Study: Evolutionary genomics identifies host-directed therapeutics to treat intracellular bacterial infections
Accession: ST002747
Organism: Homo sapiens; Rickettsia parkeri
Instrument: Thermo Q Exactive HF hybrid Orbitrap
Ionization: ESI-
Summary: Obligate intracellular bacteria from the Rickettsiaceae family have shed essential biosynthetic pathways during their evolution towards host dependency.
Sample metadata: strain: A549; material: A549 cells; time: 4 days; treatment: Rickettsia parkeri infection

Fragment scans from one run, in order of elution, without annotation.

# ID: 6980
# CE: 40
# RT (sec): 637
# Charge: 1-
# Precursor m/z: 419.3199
> 59.0125|10000
> 301.8073|6421
> 255.2333|3533
> 301.7649|3484
> 337.2357|3059
> 68.9610|1888
> 176.1028|1820
> 85.1141|1786
> 168.2198|1625

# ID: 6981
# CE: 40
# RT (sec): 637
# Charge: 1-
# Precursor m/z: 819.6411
> 627.5200|10000
> 759.6127|5610
> 301.8012|2430
> 211.9727|1873
> 377.4542|1525
> 685.4727|1492

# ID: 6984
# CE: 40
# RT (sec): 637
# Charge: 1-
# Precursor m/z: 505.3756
> 59.0126|10000
> 445.3524|889
> 264.8803|201

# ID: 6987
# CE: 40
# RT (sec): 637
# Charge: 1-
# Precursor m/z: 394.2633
> 61.9871|10000
> 59.0128|4009
> 312.1726|3311
> 309.1751|3108
> 55.0762|2189
> 311.0993|2162
> 147.1337|1915
> 238.7585|1803

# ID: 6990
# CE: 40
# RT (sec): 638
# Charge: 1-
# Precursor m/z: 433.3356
> 59.0126|10000
> 301.8019|4597
> 50.9696|850
> 151.9772|779
> 98.8744|737

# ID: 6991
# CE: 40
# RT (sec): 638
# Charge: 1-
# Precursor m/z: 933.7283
> 741.6110|10000
> 873.7043|3694
> 301.8027|2333
> 868.8452|1696
> 609.5236|1617

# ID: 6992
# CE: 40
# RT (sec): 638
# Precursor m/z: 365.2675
> 283.2638|10000
> 365.2663|2668
> 59.0128|2256
> 297.1522|1385
> 301.7965|1140
> 61.9875|702
> 347.7708|666
> 62.9186|634

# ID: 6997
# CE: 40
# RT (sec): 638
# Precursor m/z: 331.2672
> 331.2673|10000
> 313.2578|1982
> 295.2456|1472
> 301.7998|751
> 60.9739|622
> 76.9687|618
> 327.1248|435

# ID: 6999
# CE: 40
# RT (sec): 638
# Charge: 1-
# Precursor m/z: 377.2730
> 301.8003|10000
> 61.9874|7827
> 95.8384|6016
> 74.5865|5293
> 99.0550|4983

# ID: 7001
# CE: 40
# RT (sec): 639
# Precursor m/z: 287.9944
> 59.0125|10000
> 227.9737|560
> 158.9389|501
> 203.9731|482
> 94.8590|478
> 157.1456|431
> 104.9409|427
> 76.1027|390
> 197.2160|384

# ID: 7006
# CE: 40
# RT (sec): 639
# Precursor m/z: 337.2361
> 255.2326|10000
> 59.0127|2288
> 96.9590|1923
> 337.2394|1836
> 301.8023|1378

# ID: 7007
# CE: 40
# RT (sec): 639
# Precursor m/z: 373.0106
> 127.0003|10000
> 59.0127|6938
> 141.0161|5933
> 301.8040|2515
> 61.9870|1962
> 368.9348|1719
